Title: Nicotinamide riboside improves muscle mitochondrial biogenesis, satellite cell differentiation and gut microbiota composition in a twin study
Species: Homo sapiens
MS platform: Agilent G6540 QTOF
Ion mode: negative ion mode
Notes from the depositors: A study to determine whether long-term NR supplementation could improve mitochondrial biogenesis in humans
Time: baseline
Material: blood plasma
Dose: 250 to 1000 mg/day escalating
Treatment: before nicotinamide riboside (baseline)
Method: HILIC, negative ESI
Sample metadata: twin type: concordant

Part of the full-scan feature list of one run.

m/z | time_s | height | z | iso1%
642.999 | 702 | 1.2e3 | - | -
735.000 | 702 | 1.2e3 | - | -
342.994 | 702 | 1.1e3 | - | -
803.006 | 702 | 1.1e3 | - | -
927.005 | 702 | 9.1e2 | - | -
248.999 | 702 | 9.1e2 | - | -
380.990 | 702 | 8.8e2 | - | -
366.994 | 702 | 1.2e3 | - | -
923.012 | 702 | 9.4e2 | - | -
223.000 | 702 | 9.0e2 | - | -
581.004 | 703 | 1.1e3 | - | -
316.992 | 703 | 1.1e3 | - | -
304.997 | 703 | 1.0e3 | - | -
865.003 | 703 | 9.5e2 | - | -
891.005 | 703 | 8.8e2 | - | -
119.036 | 703 | 8.7e2 | - | -
498.993 | 703 | 1.2e3 | - | -
700.998 | 703 | 9.4e2 | - | -
616.998 | 704 | 1.2e3 | - | -
743.002 | 704 | 1.1e3 | - | -
606.996 | 704 | 9.9e2 | - | -
869.012 | 704 | 8.0e2 | - | -
438.997 | 705 | 1.2e3 | - | -
574.994 | 705 | 1.0e3 | - | -
895.003 | 705 | 9.7e2 | - | -
320.998 | 705 | 1.3e3 | - | -
341.000 | 705 | 1.2e3 | - | -
370.999 | 705 | 1.2e3 | - | -
853.008 | 705 | 1.1e3 | - | -
770.997 | 705 | 9.6e2 | - | -
775.002 | 705 | 9.5e2 | - | -
647.001 | 706 | 1.0e3 | - | -
378.993 | 706 | 9.6e2 | - | -
881.005 | 706 | 9.1e2 | - | -
776.995 | 706 | 8.7e2 | - | -
362.993 | 706 | 1.2e3 | - | -
875.002 | 706 | 8.4e2 | - | -
600.999 | 707 | 1.2e3 | - | -
651.001 | 707 | 1.2e3 | - | -
879.008 | 707 | 9.7e2 | - | -
845.003 | 707 | 8.8e2 | - | -
899.012 | 707 | 8.4e2 | - | -
288.992 | 707 | 8.4e2 | - | -
312.988 | 707 | 8.1e2 | - | -
682.998 | 708 | 9.7e2 | - | -
841.004 | 708 | 9.3e2 | - | -
1033.011 | 708 | 8.6e2 | - | -
885.005 | 708 | 8.1e2 | - | -
418.998 | 708 | 1.1e3 | - | -
539.002 | 708 | 9.8e2 | - | -
793.006 | 708 | 9.1e2 | - | -
893.012 | 708 | 8.0e2 | - | -
691.001 | 709 | 1.2e3 | - | -
807.006 | 709 | 1.0e3 | - | -
953.007 | 709 | 9.5e2 | - | -
891.006 | 709 | 8.9e2 | - | -
875.013 | 709 | 8.7e2 | - | -
758.996 | 709 | 8.1e2 | - | -
867.002 | 709 | 7.9e2 | - | -
701.007 | 710 | 1.2e3 | - | -
544.999 | 710 | 1.2e3 | - | -
645.006 | 710 | 9.3e2 | - | -
921.007 | 710 | 8.6e2 | - | -
897.010 | 710 | 7.9e2 | - | -
330.999 | 710 | 1.1e3 | - | -
534.995 | 710 | 1.1e3 | - | -
694.996 | 710 | 1.1e3 | - | -
723.008 | 710 | 9.8e2 | - | -
292.987 | 710 | 9.6e2 | - | -
212.995 | 710 | 9.0e2 | - | -
561.003 | 711 | 1.0e3 | - | -
721.005 | 711 | 9.0e2 | - | -
424.998 | 711 | 8.7e2 | - | -
442.996 | 711 | 1.2e3 | - | -
556.998 | 711 | 1.2e3 | - | -
551.004 | 711 | 1.1e3 | - | -
905.009 | 711 | 1.0e3 | - | -
725.002 | 711 | 9.9e2 | - | -
168.990 | 711 | 8.2e2 | - | -
305.001 | 711 | 8.1e2 | - | -
540.995 | 712 | 1.3e3 | - | -
340.996 | 712 | 1.2e3 | - | -
797.004 | 712 | 1.1e3 | - | -
733.004 | 712 | 1.1e3 | - | -
310.995 | 712 | 1.1e3 | - | -
352.997 | 712 | 1.0e3 | - | -
222.999 | 712 | 9.7e2 | - | -
285.000 | 712 | 8.8e2 | - | -
819.011 | 712 | 8.4e2 | - | -
581.002 | 713 | 1.2e3 | - | -
609.002 | 713 | 1.1e3 | - | -
230.991 | 713 | 1.0e3 | - | -
883.006 | 713 | 9.8e2 | - | -
767.002 | 713 | 1.3e3 | - | -
242.988 | 713 | 1.2e3 | - | -
392.990 | 714 | 1.3e3 | - | -
655.000 | 714 | 1.1e3 | - | -
806.997 | 714 | 8.8e2 | - | -
380.994 | 714 | 1.2e3 | - | -
683.004 | 714 | 1.1e3 | - | -
779.007 | 714 | 9.5e2 | - | -
681.002 | 715 | 1.2e3 | - | -
582.996 | 715 | 1.1e3 | - | -
771.004 | 715 | 1.0e3 | - | -
672.995 | 715 | 1.0e3 | - | -
821.013 | 715 | 8.7e2 | - | -
446.999 | 716 | 1.2e3 | - | -
619.003 | 716 | 1.2e3 | - | -
240.991 | 716 | 1.1e3 | - | -
595.001 | 716 | 1.1e3 | - | -
280.990 | 716 | 1.0e3 | - | -
805.005 | 716 | 1.0e3 | - | -
328.990 | 716 | 1.0e3 | - | -
801.006 | 716 | 9.7e2 | - | -
312.995 | 716 | 9.6e2 | - | -
286.989 | 716 | 9.6e2 | - | -
925.004 | 716 | 9.2e2 | - | -
817.006 | 716 | 8.8e2 | - | -
687.004 | 716 | 1.2e3 | - | -
685.001 | 716 | 1.2e3 | - | -
334.988 | 716 | 1.2e3 | - | -
230.987 | 716 | 1.1e3 | - | -
608.993 | 716 | 1.0e3 | - | -
847.005 | 716 | 1.0e3 | - | -
617.003 | 716 | 1.0e3 | - | -
961.005 | 716 | 8.0e2 | - | -
791.007 | 717 | 1.1e3 | - | -
330.997 | 717 | 1.1e3 | - | -
661.004 | 717 | 1.2e3 | - | -
735.005 | 717 | 1.2e3 | - | -
428.996 | 717 | 1.1e3 | - | -
646.997 | 717 | 1.1e3 | - | -
707.002 | 717 | 1.1e3 | - | -
602.992 | 717 | 1.1e3 | - | -
304.995 | 717 | 9.9e2 | - | -
895.009 | 717 | 8.8e2 | - | -
675.006 | 717 | 8.0e2 | - | -
424.997 | 718 | 1.2e3 | - | -
378.998 | 718 | 1.1e3 | - | -
727.004 | 718 | 1.1e3 | - | -
260.999 | 718 | 8.9e2 | - | -
747.008 | 719 | 1.2e3 | - | -
607.000 | 719 | 1.2e3 | - | -
494.994 | 719 | 1.2e3 | - | -
566.993 | 719 | 1.2e3 | - | -
544.993 | 719 | 1.1e3 | - | -
284.994 | 719 | 9.8e2 | - | -
677.009 | 719 | 9.7e2 | - | -
897.012 | 719 | 8.5e2 | - | -
945.005 | 719 | 8.4e2 | - | -
749.002 | 719 | 1.2e3 | - | -
412.995 | 719 | 1.2e3 | - | -
420.996 | 719 | 9.4e2 | - | -
783.011 | 719 | 8.6e2 | - | -
697.002 | 720 | 1.2e3 | - | -
909.010 | 720 | 9.1e2 | 1 | 63
176.998 | 720 | 9.1e2 | - | -
242.991 | 720 | 8.7e2 | - | -
382.993 | 721 | 1.2e3 | - | -
580.996 | 721 | 1.2e3 | - | -
274.990 | 721 | 1.1e3 | - | -
590.996 | 721 | 1.1e3 | - | -
643.006 | 721 | 1.0e3 | - | -
296.994 | 721 | 1.0e3 | - | -
839.005 | 721 | 1.0e3 | - | -
738.994 | 721 | 9.7e2 | - | -
777.006 | 721 | 9.5e2 | - | -
893.004 | 721 | 8.9e2 | - | -
569.008 | 721 | 8.9e2 | - | -
1083.004 | 721 | 8.2e2 | - | -
927.008 | 721 | 8.1e2 | - | -
1013.010 | 721 | 8.0e2 | - | -
208.984 | 721 | 8.6e2 | - | -
280.986 | 721 | 8.4e2 | - | -
364.996 | 721 | 8.0e2 | - | -
250.994 | 722 | 1.2e3 | - | -
687.000 | 722 | 1.2e3 | - | -
711.002 | 722 | 1.1e3 | - | -
575.003 | 722 | 9.7e2 | 1 | 58
1035.008 | 722 | 9.2e2 | - | -
983.008 | 722 | 8.9e2 | - | -
857.009 | 722 | 8.7e2 | - | -
887.003 | 722 | 8.5e2 | - | -
600.996 | 722 | 1.1e3 | - | -
749.008 | 722 | 1.0e3 | - | -
302.989 | 722 | 1.0e3 | - | -
328.995 | 722 | 9.2e2 | - | -
883.011 | 722 | 8.4e2 | - | -
799.013 | 722 | 8.2e2 | - | -
761.007 | 723 | 1.2e3 | - | -
499.004 | 723 | 1.1e3 | - | -
653.004 | 723 | 1.0e3 | - | -
284.997 | 723 | 9.0e2 | - | -
903.012 | 724 | 9.1e2 | - | -
334.989 | 724 | 1.2e3 | - | -
837.005 | 724 | 9.9e2 | - | -
957.008 | 724 | 8.6e2 | - | -
292.989 | 725 | 1.1e3 | - | -
778.998 | 725 | 1.1e3 | - | -
240.990 | 725 | 8.8e2 | - | -
578.999 | 725 | 1.0e3 | - | -
370.995 | 725 | 9.6e2 | - | -
1007.008 | 725 | 8.4e2 | - | -
773.005 | 726 | 1.2e3 | - | -
869.004 | 726 | 1.1e3 | - | -
238.995 | 726 | 8.3e2 | - | -
557.002 | 727 | 9.7e2 | - | -
885.003 | 727 | 8.7e2 | - | -
937.009 | 727 | 8.6e2 | - | -
740.998 | 727 | 8.4e2 | - | -
298.996 | 728 | 1.2e3 | - | -
316.991 | 728 | 1.1e3 | - | -
741.007 | 728 | 1.1e3 | - | -
588.994 | 728 | 1.1e3 | - | -
757.010 | 728 | 1.1e3 | - | -
789.002 | 728 | 9.7e2 | - | -
861.009 | 728 | 8.6e2 | - | -
751.005 | 728 | 1.2e3 | - | -
671.001 | 728 | 1.1e3 | - | -
913.015 | 728 | 8.4e2 | - | -
999.008 | 728 | 8.1e2 | - | -
421.000 | 729 | 1.2e3 | - | -
398.994 | 729 | 1.2e3 | - | -
709.004 | 729 | 1.2e3 | - | -
629.000 | 729 | 1.1e3 | - | -
288.993 | 729 | 1.1e3 | - | -
445.001 | 729 | 9.7e2 | - | -
701.001 | 730 | 1.1e3 | - | -
783.002 | 730 | 1.0e3 | - | -
312.993 | 730 | 9.4e2 | - | -
839.011 | 730 | 7.9e2 | - | -
324.997 | 730 | 1.2e3 | - | -
460.994 | 730 | 1.2e3 | - | -
675.001 | 730 | 9.7e2 | - | -
230.987 | 730 | 9.0e2 | - | -
851.008 | 730 | 8.5e2 | - | -
769.012 | 730 | 8.0e2 | - | -
574.997 | 731 | 1.2e3 | - | -
807.015 | 731 | 9.6e2 | - | -
805.007 | 731 | 8.9e2 | - | -
493.000 | 731 | 8.7e2 | - | -
364.992 | 732 | 1.1e3 | - | -
827.009 | 732 | 1.0e3 | - | -
283.001 | 732 | 9.3e2 | - | -
354.989 | 732 | 1.2e3 | - | -
402.998 | 732 | 1.2e3 | - | -
669.001 | 732 | 1.2e3 | - | -
453.000 | 732 | 1.2e3 | - | -
557.006 | 732 | 1.1e3 | - | -
779.008 | 732 | 9.7e2 | - | -
246.999 | 732 | 8.8e2 | - | -
437.000 | 733 | 1.2e3 | - | -
342.993 | 733 | 1.2e3 | - | -
444.989 | 733 | 9.9e2 | - | -
676.999 | 733 | 9.8e2 | - | -
791.005 | 733 | 9.7e2 | - | -
291.002 | 733 | 9.0e2 | - | -
272.994 | 733 | 8.4e2 | - | -
394.986 | 733 | 1.2e3 | - | -
442.996 | 733 | 1.2e3 | - | -
606.992 | 733 | 1.2e3 | - | -
594.998 | 733 | 1.1e3 | - | -
585.003 | 733 | 9.4e2 | - | -
879.000 | 733 | 9.4e2 | - | -
941.010 | 733 | 8.3e2 | - | -
444.994 | 734 | 1.2e3 | - | -
727.006 | 734 | 1.2e3 | - | -
834.999 | 734 | 9.8e2 | - | -
208.986 | 734 | 9.5e2 | - | -
412.992 | 734 | 8.6e2 | - | -
887.008 | 734 | 8.2e2 | - | -
794.996 | 734 | 8.2e2 | - | -
460.997 | 735 | 1.1e3 | - | -
502.999 | 735 | 1.0e3 | - | -
402.992 | 735 | 9.8e2 | - | -
836.999 | 735 | 8.7e2 | - | -
963.007 | 736 | 8.2e2 | - | -
711.004 | 736 | 1.0e3 | - | -
1057.011 | 736 | 8.4e2 | - | -
989.006 | 736 | 8.0e2 | - | -
705.001 | 737 | 1.1e3 | - | -
720.998 | 737 | 1.0e3 | - | -
949.009 | 737 | 9.2e2 | - | -
939.003 | 737 | 8.3e2 | - | -
354.994 | 738 | 1.1e3 | - | -
330.992 | 738 | 1.0e3 | - | -
282.996 | 738 | 9.4e2 | - | -
817.005 | 738 | 9.0e2 | - | -
955.018 | 738 | 8.5e2 | - | -
589.000 | 738 | 1.1e3 | - | -
620.992 | 738 | 1.1e3 | - | -
827.003 | 738 | 1.0e3 | - | -
278.992 | 738 | 9.1e2 | - | -
957.011 | 738 | 8.0e2 | - | -
747.002 | 739 | 1.1e3 | - | -
729.009 | 739 | 9.8e2 | - | -
789.013 | 739 | 8.0e2 | - | -
260.998 | 739 | 8.0e2 | - | -
731.000 | 739 | 1.1e3 | - | -
681.007 | 739 | 1.1e3 | - | -
657.007 | 739 | 1.0e3 | - | -
753.004 | 739 | 9.9e2 | - | -
364.998 | 740 | 1.2e3 | - | -
694.997 | 740 | 1.2e3 | - | -
807.003 | 740 | 9.7e2 | - | -
292.989 | 740 | 9.1e2 | - | -
819.005 | 740 | 9.1e2 | - | -
398.994 | 740 | 8.8e2 | - | -
224.997 | 740 | 8.8e2 | - | -
511.003 | 741 | 1.1e3 | - | -
818.999 | 741 | 9.5e2 | - | -
587.006 | 741 | 9.0e2 | - | -
869.010 | 741 | 8.1e2 | - | -
284.993 | 741 | 1.1e3 | - | -
520.990 | 741 | 1.0e3 | - | -
939.013 | 741 | 9.1e2 | - | -
903.003 | 741 | 9.0e2 | - | -
915.017 | 741 | 8.3e2 | - | -
790.996 | 741 | 7.9e2 | - | -
316.993 | 742 | 1.2e3 | - | -
815.010 | 742 | 9.3e2 | - | -
334.992 | 743 | 1.2e3 | - | -
418.988 | 743 | 1.2e3 | - | -
118.993 | 743 | 1.2e3 | - | -
653.001 | 743 | 1.0e3 | - | -
298.996 | 744 | 9.6e2 | - | -
675.007 | 744 | 9.5e2 | - | -
447.002 | 744 | 9.0e2 | - | -
298.992 | 744 | 9.2e2 | - | -
813.008 | 745 | 1.2e3 | - | -
856.995 | 745 | 8.7e2 | - | -
784.999 | 745 | 8.6e2 | - | -
891.008 | 746 | 1.0e3 | - | -
380.990 | 746 | 8.8e2 | - | -
412.998 | 746 | 8.6e2 | - | -
685.001 | 747 | 1.1e3 | - | -
386.991 | 747 | 1.1e3 | - | -
705.004 | 747 | 9.0e2 | - | -
837.001 | 747 | 1.0e3 | - | -
